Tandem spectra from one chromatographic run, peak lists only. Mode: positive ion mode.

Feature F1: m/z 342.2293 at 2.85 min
* 229.1381/100
* 70.0320/32
* 230.1419/11
* 86.0659/9
* 183.1256/6
* 98.0314/3

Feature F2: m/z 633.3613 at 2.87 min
* 183.1295/100
* 211.1272/96
* 292.1167/76
* 633.3596/56
* 310.1292/55
* 293.1029/55
* 339.1942/47
* 520.2718/42
* 247.0930/27
* 242.1350/25

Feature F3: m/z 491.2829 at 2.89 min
* 229.1386/100
* 136.0513/51
* 70.0324/21
* 230.1412/14
* 235.1282/14
* 129.0766/9
* 116.0445/7
* 244.1142/6
* 137.0547/6
* 120.0551/6

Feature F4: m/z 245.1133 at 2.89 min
* 154.0510/100
* 120.0546/98
* 98.0310/26
* 172.0912/19
* 70.0325/16
* 153.0430/16
* 103.0267/13
* 217.1155/8
* 121.0567/7
* 245.1132/6

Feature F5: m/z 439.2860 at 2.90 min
* 229.1386/100
* 326.1972/70
* 183.1290/22
* 70.0323/19
* 211.1271/15
* 230.1413/12
* 327.1996/11
* 98.0312/8
* 86.0656/7
* 126.0299/5

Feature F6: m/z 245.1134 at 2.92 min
* 154.0512/100
* 120.0546/91
* 98.0315/23
* 70.0323/19
* 172.0912/18
* 153.0432/13
* 103.0258/11
* 155.0551/8
* 121.0582/6
* 217.1165/5

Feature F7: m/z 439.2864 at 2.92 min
* 229.1384/100
* 326.1970/64
* 183.1296/23
* 70.0323/17
* 211.1261/16
* 230.1418/12
* 327.2001/11
* 98.0315/9
* 86.0658/9
* 126.0301/8

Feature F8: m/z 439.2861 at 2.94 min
* 229.1384/100
* 326.1973/52
* 183.1301/24
* 70.0322/23
* 211.1265/13
* 169.1128/12
* 230.1421/11
* 86.0659/11
* 129.0770/9
* 327.2016/8

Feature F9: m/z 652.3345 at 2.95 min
* 279.1209/100
* 211.1266/39
* 183.1291/26
* 136.0512/19
* 280.1244/17
* 652.3323/15
* 374.1992/14
* 261.1096/13
* 233.1123/12
* 442.1914/12

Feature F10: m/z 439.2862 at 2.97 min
* 229.1384/100
* 183.1293/52
* 326.1971/50
* 70.0321/36
* 211.1259/32
* 86.0653/19
* 230.1406/16
* 169.1125/10
* 165.0336/9
* 327.2002/8

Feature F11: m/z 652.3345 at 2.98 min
* 279.1209/100
* 211.1254/47
* 183.1292/31
* 136.0519/26
* 374.1982/18
* 261.1082/16
* 652.3358/15
* 70.0327/15
* 280.1260/14
* 155.0604/13

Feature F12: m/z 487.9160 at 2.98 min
* 116.0443/100
* 129.0774/55
* 227.0870/50
* 226.1391/43
* 169.1128/37
* 84.0497/30
* 136.0520/24
* 70.0318/23
* 120.0543/23
* 389.1775/22

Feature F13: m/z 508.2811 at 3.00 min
* 244.1500/100
* 136.0514/86
* 337.2142/84
* 217.1166/70
* 365.2104/51
* 155.0588/44
* 183.1295/40
* 233.1122/40
* 261.1096/35
* 120.0541/35

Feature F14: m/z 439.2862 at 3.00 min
* 183.1293/100
* 211.1268/84
* 229.1387/37
* 116.0441/19
* 70.0321/18
* 326.1973/17
* 184.1326/14
* 212.1295/9
* 86.0659/9
* 324.2174/8

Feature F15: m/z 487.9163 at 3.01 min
* 116.0439/100
* 129.0772/51
* 227.0871/37
* 226.1386/35
* 169.1120/30
* 136.0512/29
* 120.0547/23
* 84.0500/23
* 70.0317/23
* 245.1134/20

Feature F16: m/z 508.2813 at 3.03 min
* 136.0513/100
* 244.1502/97
* 229.1385/94
* 337.2138/77
* 217.1165/69
* 365.2098/56
* 155.0591/46
* 183.1292/45
* 70.0323/42
* 233.1129/35

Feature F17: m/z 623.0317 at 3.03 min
* 623.0317/100
* 540.0042/100
* 477.9851/39
* 558.0143/33
* 393.9637/26
* 475.9898/22
* 455.9820/20
* 415.9663/14
* 413.9700/12
* 331.9435/12

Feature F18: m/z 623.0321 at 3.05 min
* 540.0043/100
* 623.0318/96
* 477.9856/43
* 558.0156/33
* 393.9629/25
* 475.9896/23
* 455.9833/22
* 413.9710/16
* 415.9671/15
* 331.9445/15

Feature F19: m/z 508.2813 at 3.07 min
* 136.0515/100
* 244.1519/98
* 337.2128/85
* 217.1167/78
* 120.0547/57
* 365.2122/57
* 155.0601/54
* 183.1308/50
* 261.1090/46
* 233.1139/41

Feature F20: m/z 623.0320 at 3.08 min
* 540.0043/100
* 623.0318/92
* 477.9852/39
* 558.0148/33
* 393.9640/23
* 475.9903/22
* 455.9822/19
* 413.9708/16
* 415.9661/14
* 331.9445/13

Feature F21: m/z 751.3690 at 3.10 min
* 489.2299/100
* 263.1249/95
* 751.3685/70
* 326.1626/54
* 261.1092/48
* 233.1130/38
* 169.1123/32
* 166.0658/30
* 136.0516/26
* 197.1113/26

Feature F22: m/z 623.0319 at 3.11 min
* 540.0034/100
* 623.0308/94
* 477.9851/40
* 558.0151/34
* 393.9635/24
* 475.9897/23
* 455.9828/20
* 413.9712/17
* 415.9667/15
* 331.9437/14

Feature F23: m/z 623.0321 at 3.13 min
* 540.0034/100
* 623.0315/95
* 477.9856/40
* 558.0150/32
* 393.9635/26
* 475.9902/24
* 455.9823/22
* 413.9706/17
* 331.9441/15
* 415.9661/15

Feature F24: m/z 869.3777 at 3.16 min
* 263.1257/100
* 829.3971/68
* 828.8961/66
* 829.8961/57
* 830.3965/23
* 389.1793/15
* 264.1293/14
* 240.1181/12
* 830.8943/11
* 166.0645/11

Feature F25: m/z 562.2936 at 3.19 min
* 263.1246/100
* 120.0550/26
* 264.1274/21
* 536.2823/16
* 226.1400/15
* 70.0326/14
* 166.0652/13
* 326.1598/12
* 217.1174/11
* 373.2153/9

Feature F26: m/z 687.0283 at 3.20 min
* 263.1250/100
* 622.0239/34
* 155.0590/30
* 264.1284/26
* 166.0660/20
* 268.1492/19
* 229.1405/16
* 226.1378/15
* 120.0545/15
* 245.0796/14

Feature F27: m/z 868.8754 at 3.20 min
* 263.1247/100
* 828.8970/65
* 829.3993/56
* 829.8986/25
* 264.1276/19
* 379.1888/19
* 351.1928/18
* 830.3978/16
* 189.0681/12
* 478.2575/12

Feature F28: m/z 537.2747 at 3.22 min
* 263.1246/100
* 129.0766/30
* 169.1126/30
* 226.1386/26
* 70.0320/24
* 211.1263/23
* 229.1389/22
* 215.1214/22
* 120.0548/19
* 389.1797/17

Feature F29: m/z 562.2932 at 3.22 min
* 263.1252/100
* 120.0540/36
* 70.0324/19
* 264.1281/17
* 217.1154/14
* 536.2891/14
* 209.0747/12
* 226.1398/12
* 389.2104/12
* 169.1128/12

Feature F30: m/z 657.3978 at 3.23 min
* 360.1830/100
* 263.1252/51
* 361.1862/24
* 199.1265/14
* 264.1270/9
* 171.1284/8
* 459.2534/4
* 197.1102/4
* 362.1897/3

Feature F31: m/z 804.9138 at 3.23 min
* 263.1258/100
* 804.9113/58
* 389.1779/31
* 264.1299/15
* 166.0649/14
* 226.1370/9
* 70.0319/9
* 240.1196/8
* 326.1602/8
* 633.3063/8

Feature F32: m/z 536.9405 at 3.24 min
* 263.1248/100
* 70.0322/29
* 129.0769/28
* 169.1127/28
* 226.1393/23
* 84.0496/20
* 136.0514/17
* 389.1777/16
* 217.1159/16
* 264.1274/15

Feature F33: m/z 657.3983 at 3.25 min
* 360.1826/100
* 263.1254/50
* 361.1869/22
* 199.1261/13
* 264.1277/8
* 171.1282/7
* 197.1092/5
* 195.0929/4
* 459.2549/4
* 70.0319/4

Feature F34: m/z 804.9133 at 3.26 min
* 263.1248/100
* 804.9110/37
* 389.1763/20
* 120.0543/14
* 264.1257/14
* 351.1896/13
* 633.2999/11
* 392.1741/11
* 371.1707/10
* 226.1383/10

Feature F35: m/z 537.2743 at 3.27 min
* 263.1254/100
* 129.0778/43
* 169.1122/35
* 70.0322/32
* 226.1389/23
* 217.1163/18
* 264.1276/18
* 120.0544/18
* 84.0505/17
* 245.1128/16

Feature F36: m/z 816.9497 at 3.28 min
* 351.1942/100
* 816.9479/79
* 379.1902/44
* 478.2616/37
* 266.0998/31
* 450.2616/24
* 380.1931/22
* 479.2618/20
* 352.1932/18
* 183.1291/13

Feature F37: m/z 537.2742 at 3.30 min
* 263.1253/100
* 70.0329/38
* 129.0774/38
* 169.1126/37
* 226.1397/33
* 84.0501/27
* 136.0526/26
* 264.1290/19
* 326.1602/18
* 120.0547/16

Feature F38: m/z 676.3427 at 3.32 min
* 263.1251/100
* 264.1288/18
* 226.1390/16
* 376.1626/12
* 70.0317/11
* 217.1159/11
* 166.0652/10
* 104.0247/10
* 181.0779/10
* 245.1128/8

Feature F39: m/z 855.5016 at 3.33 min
* 360.1829/100
* 397.2375/40
* 496.3088/31
* 361.1855/29
* 298.1638/21
* 263.1261/20
* 855.4991/15
* 497.3128/13
* 296.1844/10
* 197.1103/9

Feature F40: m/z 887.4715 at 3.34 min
* 887.4709/100
* 480.2766/56
* 365.2098/52
* 337.2148/38
* 481.2793/17
* 772.4058/15
* 366.2127/13
* 261.1106/13
* 183.1295/12
* 155.0590/11

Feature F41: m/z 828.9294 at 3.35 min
* 341.1724/100
* 244.1143/31
* 673.3400/23
* 434.1989/21
* 342.1746/18
* 226.1022/18
* 526.2659/12
* 674.3410/10
* 323.1608/9
* 406.2025/9

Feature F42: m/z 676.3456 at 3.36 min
* 263.1256/100
* 460.2860/19
* 264.1279/16
* 375.1939/16
* 189.0683/14
* 226.1398/14
* 488.2824/13
* 120.0541/13
* 376.1617/12
* 166.0652/10

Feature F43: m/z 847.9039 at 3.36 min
* 847.9044/100
* 341.1732/32
* 663.8155/15
* 664.3175/12
* 677.8099/10
* 244.1155/9
* 209.0758/8
* 434.1989/8
* 839.8946/7
* 226.1031/7

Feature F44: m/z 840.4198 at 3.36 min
* 341.1723/100
* 263.1250/54
* 226.1023/36
* 244.1144/29
* 434.1964/27
* 342.1759/24
* 840.4152/22
* 644.3412/14
* 209.0734/14
* 323.1634/13

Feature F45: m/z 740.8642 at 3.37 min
* 263.1252/100
* 264.1270/18
* 217.1164/17
* 233.0791/16
* 185.0728/12
* 166.0639/12
* 714.3832/12
* 70.0320/12
* 245.1145/11
* 351.1946/11

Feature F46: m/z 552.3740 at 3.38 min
* 229.1386/100
* 211.1267/48
* 183.1297/40
* 230.1417/15
* 70.0323/12
* 324.2180/10
* 552.3730/7
* 212.1297/6
* 86.0659/6
* 342.2286/4

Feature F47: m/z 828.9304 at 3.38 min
* 341.1724/100
* 244.1143/29
* 434.1987/25
* 673.3397/24
* 342.1754/20
* 226.1022/16
* 645.3403/11
* 526.2673/11
* 644.3387/10
* 674.3419/10

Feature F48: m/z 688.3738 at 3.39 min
* 169.1123/100
* 437.1990/58
* 338.1237/42
* 409.2023/32
* 116.0437/29
* 197.1120/26
* 70.0318/22
* 622.0306/15
* 438.2021/15
* 155.0596/12

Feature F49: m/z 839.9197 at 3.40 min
* 341.1727/100
* 226.1010/32
* 244.1165/29
* 263.1251/29
* 434.1953/25
* 644.0086/16
* 342.1749/16
* 115.0596/12
* 323.1616/11
* 616.3428/11

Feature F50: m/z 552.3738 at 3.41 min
* 229.1384/100
* 211.1267/44
* 183.1292/39
* 230.1415/14
* 70.0319/13
* 324.2183/11
* 86.0660/9
* 552.3743/9
* 212.1296/7
* 342.2288/6

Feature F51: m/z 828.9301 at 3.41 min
* 341.1725/100
* 244.1150/27
* 673.3378/22
* 434.1971/18
* 342.1750/17
* 226.1029/16
* 526.2650/13
* 644.3405/10
* 645.3436/9
* 674.3407/9

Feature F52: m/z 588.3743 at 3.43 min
* 245.1131/100
* 217.1169/79
* 211.1273/67
* 183.1301/67
* 358.2038/38
* 120.0550/31
* 86.0663/28
* 246.1165/23
* 324.2188/18
* 70.0322/18

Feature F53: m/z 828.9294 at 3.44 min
* 341.1725/100
* 244.1140/27
* 673.3397/21
* 434.1978/18
* 342.1764/16
* 226.1020/16
* 645.3417/11
* 526.2654/9
* 674.3405/9
* 644.3408/9

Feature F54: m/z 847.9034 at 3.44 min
* 847.9012/100
* 341.1735/16
* 664.3162/14
* 663.8157/13
* 677.8138/12
* 783.8744/8
* 226.1005/8
* 664.8210/8
* 839.3914/8
* 434.1936/7

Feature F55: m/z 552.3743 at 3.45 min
* 229.1382/100
* 183.1295/50
* 211.1262/42
* 70.0332/25
* 244.1135/24
* 341.1705/21
* 181.0779/21
* 226.1027/19
* 148.9883/16
* 120.0542/15

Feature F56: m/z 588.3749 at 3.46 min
* 245.1128/100
* 183.1292/85
* 211.1273/84
* 217.1166/77
* 263.1253/52
* 358.2028/44
* 70.0323/30
* 120.0546/28
* 86.0660/26
* 231.1555/22

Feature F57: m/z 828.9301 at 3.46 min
* 341.1722/100
* 244.1147/29
* 342.1744/22
* 434.1972/22
* 673.3386/22
* 226.1024/21
* 526.2678/10
* 644.3433/10
* 674.3414/10
* 645.3437/8

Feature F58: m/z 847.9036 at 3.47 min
* 847.9031/100
* 341.1720/17
* 663.8153/16
* 664.3192/16
* 226.0993/13
* 526.2319/12
* 783.8652/12
* 434.1949/10
* 839.3810/8
* 155.0609/8

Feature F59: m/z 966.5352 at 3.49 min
* 360.1834/100
* 361.1866/21
* 508.2740/21
* 263.1258/17
* 409.2024/16
* 607.3436/7
* 509.2785/6
* 480.2789/5
* 381.2053/5
* 410.2057/4

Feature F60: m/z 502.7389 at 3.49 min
* 429.2021/100
* 502.7378/88
* 120.0547/81
* 407.1877/59
* 429.7036/46
* 358.6588/23
* 480.7225/23
* 287.1255/21
* 420.1948/21
* 407.6912/20

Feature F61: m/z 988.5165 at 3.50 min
* 988.5190/100
* 360.1829/20
* 960.4547/7
* 361.1892/4
* 263.1254/3
* 841.4647/3
* 508.2718/3
* 961.4531/3
* 944.4720/2
* 962.4591/2

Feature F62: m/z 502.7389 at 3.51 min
* 502.7368/100
* 429.2014/84
* 120.0548/84
* 407.1876/63
* 429.7028/49
* 407.6889/34
* 358.6602/23
* 371.6685/21
* 396.6936/19
* 430.2007/19

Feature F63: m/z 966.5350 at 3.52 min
* 360.1833/100
* 361.1863/22
* 508.2737/19
* 409.2021/16
* 263.1259/15
* 607.3438/7
* 509.2759/6
* 480.2773/5
* 381.2078/5
* 362.1890/4

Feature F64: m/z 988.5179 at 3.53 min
* 988.5147/100
* 360.1814/9
* 189.0688/6
* 120.0533/4
* 244.1107/4
* 960.4552/4
* 944.5020/4
* 361.1873/3
* 286.1213/3
* 226.1048/3

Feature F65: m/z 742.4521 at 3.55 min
* 211.1271/100
* 229.1382/93
* 183.1294/86
* 441.3033/74
* 338.1254/64
* 169.1125/63
* 155.0595/51
* 437.1960/46
* 409.2023/34
* 324.2182/32

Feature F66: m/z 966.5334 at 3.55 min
* 360.1824/100
* 361.1874/24
* 263.1264/24
* 508.2768/15
* 409.1988/14
* 509.2809/7
* 381.2052/6
* 459.2505/5
* 607.3357/5
* 622.0254/4

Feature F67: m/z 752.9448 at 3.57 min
* 360.1829/100
* 263.1261/31
* 361.1866/23
* 264.1292/5
* 197.1100/5
* 638.3497/4
* 751.4375/4
* 70.0322/4
* 362.1879/4
* 211.1259/4

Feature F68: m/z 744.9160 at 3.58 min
* 169.1129/100
* 229.1380/97
* 437.1985/69
* 338.1266/65
* 409.2040/52
* 189.0671/36
* 625.3741/28
* 441.3056/26
* 438.2038/24
* 183.1299/19

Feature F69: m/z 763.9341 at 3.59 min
* 360.1826/100
* 707.3909/47
* 263.1252/39
* 707.8917/38
* 211.1262/30
* 183.1297/26
* 361.1873/25
* 708.3976/22
* 763.9298/17
* 622.0273/14

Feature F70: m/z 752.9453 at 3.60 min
* 360.1834/100
* 263.1253/40
* 361.1868/25
* 264.1270/7
* 751.4374/5
* 638.3507/5
* 211.1252/5
* 195.0936/4
* 362.1913/4
* 70.0323/3

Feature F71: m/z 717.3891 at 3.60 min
* 245.0980/100
* 409.2003/54
* 583.3238/45
* 508.2726/36
* 381.2033/32
* 455.2581/19
* 169.1126/17
* 480.2777/16
* 310.1275/15
* 584.3241/14

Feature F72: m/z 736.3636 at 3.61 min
* 622.0272/100
* 377.0092/60
* 130.9758/46
* 644.0113/39
* 736.3595/37
* 148.9892/24
* 623.0334/21
* 386.0150/15
* 602.0179/9
* 167.0005/8

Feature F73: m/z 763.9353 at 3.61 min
* 360.1824/100
* 707.3896/33
* 707.8961/32
* 263.1251/30
* 361.1870/25
* 183.1300/24
* 211.1280/18
* 763.9358/18
* 708.3937/15
* 70.0320/9

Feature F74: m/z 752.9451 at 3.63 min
* 360.1834/100
* 263.1252/30
* 361.1861/22
* 264.1288/6
* 751.4372/5
* 638.3499/4

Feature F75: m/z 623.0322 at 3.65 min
* 540.0038/100
* 623.0317/89
* 477.9854/38
* 558.0143/32
* 393.9637/26
* 475.9908/23
* 455.9838/21
* 415.9661/15
* 413.9712/14
* 331.9432/13

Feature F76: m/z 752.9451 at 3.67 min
* 360.1830/100
* 263.1254/32
* 361.1859/19
* 264.1304/6
* 751.4331/5
* 638.3498/4
* 211.1257/4
* 308.1883/4
* 362.1880/3
* 183.1273/3

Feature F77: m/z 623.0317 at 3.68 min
* 540.0035/100
* 623.0314/99
* 477.9852/41
* 558.0147/33
* 393.9638/25
* 475.9893/25
* 455.9821/19
* 413.9712/18
* 331.9433/16
* 415.9669/14

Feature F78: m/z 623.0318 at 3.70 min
* 540.0039/100
* 623.0312/93
* 477.9849/40
* 558.0152/33
* 393.9640/25
* 475.9894/25
* 455.9831/22
* 331.9439/16
* 415.9666/16
* 413.9711/16

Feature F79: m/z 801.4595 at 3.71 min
* 437.1969/100
* 169.1130/86
* 342.2298/79
* 338.1256/68
* 409.2010/64
* 550.2847/39
* 183.1292/36
* 211.1266/36
* 438.2007/29
* 410.2036/21

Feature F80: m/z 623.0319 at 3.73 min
* 540.0039/100
* 623.0316/91
* 477.9857/39
* 558.0154/32
* 393.9637/25
* 475.9898/22
* 455.9822/22
* 413.9707/16
* 331.9444/14
* 415.9663/14

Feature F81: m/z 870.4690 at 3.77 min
* 870.4688/100
* 862.9736/11
* 863.4756/9
* 861.9684/5
* 749.9357/5
* 861.4566/4
* 811.9148/4
* 854.4686/4
* 864.4648/4
* 853.9750/4

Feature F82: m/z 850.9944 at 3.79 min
* 437.1982/100
* 231.1543/72
* 169.1131/59
* 409.2028/53
* 338.1253/46
* 441.3016/44
* 550.2849/40
* 211.1268/36
* 183.1300/27
* 86.0659/22

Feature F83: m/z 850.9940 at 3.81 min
* 437.1990/100
* 231.1537/78
* 409.2022/70
* 169.1130/68
* 441.3007/56
* 338.1252/53
* 183.1301/35
* 550.2847/35
* 438.1992/34
* 86.0658/31

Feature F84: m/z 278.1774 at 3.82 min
* 191.0666/100
* 218.0919/66
* 117.0436/62
* 233.1165/58
* 205.0824/56
* 105.0419/53
* 91.0244/38
* 179.0645/38
* 155.0631/35
* 203.0674/34

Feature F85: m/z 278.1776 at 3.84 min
* 191.0661/100
* 218.0921/75
* 117.0432/73
* 233.1158/58
* 205.0822/53
* 105.0422/50
* 91.0246/42
* 203.0674/38
* 204.0752/37
* 179.0647/34

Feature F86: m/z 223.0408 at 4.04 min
* 208.9940/100
* 190.9818/72
* 207.0150/44
* 209.9949/14
* 169.0152/13
* 196.9553/12
* 210.9953/10
* 151.0010/9
* 73.0123/7
* 208.0159/7

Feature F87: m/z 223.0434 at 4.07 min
* 208.9946/100
* 190.9832/61
* 207.0146/54
* 148.9889/16
* 130.9787/14
* 210.9911/12
* 98.9469/12
* 169.0118/11
* 112.9647/10
* 73.0137/9

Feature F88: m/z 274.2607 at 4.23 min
* 274.2605/100
* 256.2516/20
* 106.0578/18
* 88.0457/10
* 102.0620/4
* 230.2302/3
* 70.0324/3
* 148.0611/2
* 130.9740/2

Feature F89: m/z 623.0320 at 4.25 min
* 540.0038/100
* 623.0318/88
* 477.9862/39
* 558.0150/32
* 393.9640/25
* 475.9893/24
* 455.9820/20
* 331.9441/15
* 413.9710/15
* 415.9664/14

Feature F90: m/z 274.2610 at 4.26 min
* 274.2615/100
* 256.2494/21
* 106.0589/12
* 88.0453/7
* 130.9755/3
* 191.0665/3
* 102.0619/3
* 166.9987/2

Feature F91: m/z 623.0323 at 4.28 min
* 540.0038/100
* 623.0319/96
* 477.9858/37
* 558.0151/35
* 475.9897/25
* 393.9635/24
* 455.9831/23
* 413.9703/16
* 415.9665/14
* 331.9440/13

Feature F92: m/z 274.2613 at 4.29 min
* 274.2615/100
* 256.2494/30
* 88.0460/14
* 106.0579/14
* 148.9899/10
* 102.0649/8
* 130.9769/8
* 70.0351/6
* 191.0612/6
* 179.0680/5

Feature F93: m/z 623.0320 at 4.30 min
* 540.0040/100
* 623.0316/94
* 477.9852/36
* 558.0146/31
* 393.9635/24
* 475.9893/21
* 455.9821/21
* 413.9709/14
* 415.9657/14
* 331.9442/14

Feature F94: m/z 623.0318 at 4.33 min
* 540.0039/100
* 623.0312/90
* 477.9852/37
* 558.0147/31
* 393.9635/25
* 475.9901/23
* 455.9828/20
* 413.9704/16
* 331.9443/14
* 415.9663/13

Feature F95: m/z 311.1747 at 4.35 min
* 209.0993/100
* 153.0325/26
* 111.0163/21
* 191.0880/21
* 237.0964/10
* 210.1031/8
* 181.0995/8
* 125.0349/7
* 130.9779/5
* 181.0298/5

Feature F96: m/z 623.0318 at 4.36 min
* 540.0040/100
* 623.0312/91
* 477.9849/41
* 558.0155/35
* 393.9636/25
* 475.9903/24
* 455.9817/20
* 413.9715/16
* 331.9439/15
* 415.9666/14

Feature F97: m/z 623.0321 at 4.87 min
* 540.0040/100
* 623.0315/99
* 477.9853/40
* 558.0151/35
* 393.9638/26
* 475.9896/25
* 455.9829/22
* 413.9703/17
* 415.9679/15
* 331.9442/15

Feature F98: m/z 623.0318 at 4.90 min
* 540.0041/100
* 623.0313/96
* 477.9850/39
* 558.0147/35
* 393.9628/25
* 475.9897/24
* 455.9828/22
* 413.9711/17
* 415.9667/15
* 331.9444/13

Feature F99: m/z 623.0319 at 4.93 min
* 540.0037/100
* 623.0314/98
* 477.9857/38
* 558.0150/30
* 393.9634/26
* 475.9891/24
* 455.9828/23
* 413.9704/17
* 415.9658/14
* 331.9437/13

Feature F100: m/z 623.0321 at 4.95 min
* 540.0039/100
* 623.0316/97
* 477.9856/38
* 558.0142/34
* 393.9641/27
* 475.9901/25
* 455.9823/22
* 413.9702/18
* 415.9669/14
* 331.9445/13

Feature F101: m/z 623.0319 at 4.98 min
* 540.0040/100
* 623.0317/96
* 477.9855/38
* 558.0157/32
* 393.9641/25
* 455.9832/23
* 475.9902/21
* 413.9706/17
* 415.9662/14
* 331.9442/13

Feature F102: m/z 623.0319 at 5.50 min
* 540.0039/100
* 623.0316/90
* 477.9846/41
* 558.0147/34
* 393.9644/25
* 475.9893/25
* 455.9828/21
* 415.9678/15
* 413.9713/14
* 331.9441/14

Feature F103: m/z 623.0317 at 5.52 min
* 540.0037/100
* 623.0315/98
* 477.9848/42
* 558.0142/35
* 475.9886/25
* 393.9636/25
* 455.9836/20
* 413.9706/16
* 331.9441/15
* 415.9671/14

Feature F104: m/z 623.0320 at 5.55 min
* 540.0042/100
* 623.0328/93
* 477.9854/41
* 558.0142/32
* 393.9637/27
* 475.9891/25
* 455.9829/23
* 415.9672/16
* 413.9715/15
* 331.9432/12

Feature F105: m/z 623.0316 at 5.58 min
* 540.0037/100
* 623.0312/97
* 477.9855/44
* 558.0140/34
* 393.9640/26
* 475.9892/25
* 455.9823/22
* 415.9662/16
* 413.9697/16
* 331.9446/14

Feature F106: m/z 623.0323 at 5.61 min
* 540.0040/100
* 623.0320/98
* 477.9848/40
* 558.0145/33
* 475.9902/25
* 393.9632/23
* 455.9825/22
* 413.9704/16
* 415.9669/14
* 331.9437/13

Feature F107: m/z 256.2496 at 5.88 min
* 256.2502/100
* 88.0449/14
* 102.0622/13
* 69.0367/5
* 116.0815/5
* 172.1526/4
* 103.0666/4
* 144.1172/3

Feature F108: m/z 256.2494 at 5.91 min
* 256.2487/100
* 88.0455/17
* 104.9625/5
* 111.0522/5
* 116.0788/4
* 79.0240/4
* 102.0625/4
* 135.0914/4
* 74.0278/3

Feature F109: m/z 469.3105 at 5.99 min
* 469.3098/100
* 104.9640/5

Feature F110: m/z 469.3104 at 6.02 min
* 469.3091/100
* 104.9643/5
* 172.9587/4

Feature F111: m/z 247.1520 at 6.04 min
* 124.0614/100
* 148.0633/22
* 120.0556/12
* 107.0325/12
* 154.0505/9
* 83.0283/8
* 165.0938/5
* 98.0285/5
* 125.0629/4

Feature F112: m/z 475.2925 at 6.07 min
* 251.0335/100
* 307.0972/90
* 363.1639/81
* 252.0377/28
* 308.1026/26
* 104.9659/15
* 364.1671/15
* 419.2301/9
* 172.9576/6

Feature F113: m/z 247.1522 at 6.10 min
* 124.0615/100
* 148.0641/35
* 120.0541/25
* 154.0527/18
* 83.0281/9
* 107.0330/6
* 165.0934/5
* 245.1191/5
* 121.0587/5

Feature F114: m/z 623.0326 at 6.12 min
* 540.0039/100
* 623.0314/98
* 477.9848/39
* 558.0148/35
* 393.9640/25
* 475.9890/23
* 455.9836/23
* 413.9713/15
* 415.9662/15
* 331.9442/14

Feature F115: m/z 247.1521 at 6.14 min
* 124.0613/100
* 148.0638/19
* 107.0326/13
* 120.0543/8
* 165.0924/8
* 125.0622/7
* 83.0298/4
* 154.0511/4
* 149.0654/4

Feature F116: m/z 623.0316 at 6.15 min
* 540.0037/100
* 623.0321/89
* 477.9849/39
* 558.0144/34
* 393.9642/28
* 475.9899/25
* 455.9826/24
* 413.9700/16
* 331.9435/15
* 415.9679/13

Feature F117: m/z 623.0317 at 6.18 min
* 540.0039/100
* 623.0317/97
* 477.9864/41
* 558.0153/31
* 393.9633/27
* 475.9897/21
* 455.9841/21
* 413.9709/15
* 415.9664/15
* 331.9438/11

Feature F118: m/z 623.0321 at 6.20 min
* 540.0035/100
* 623.0316/100
* 477.9856/40
* 558.0145/36
* 393.9629/23
* 475.9883/21
* 455.9813/20
* 413.9706/17
* 415.9662/15
* 331.9442/12

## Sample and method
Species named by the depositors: Skin microbe isolates
MS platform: impact HD
Setting: human skin isolate
Medium: TSB
Extract: SPE HLB, 100% MeOH elution
Material: culture extract of skin isolate
Title: Human Skin Microbiome Isolates
MassIVE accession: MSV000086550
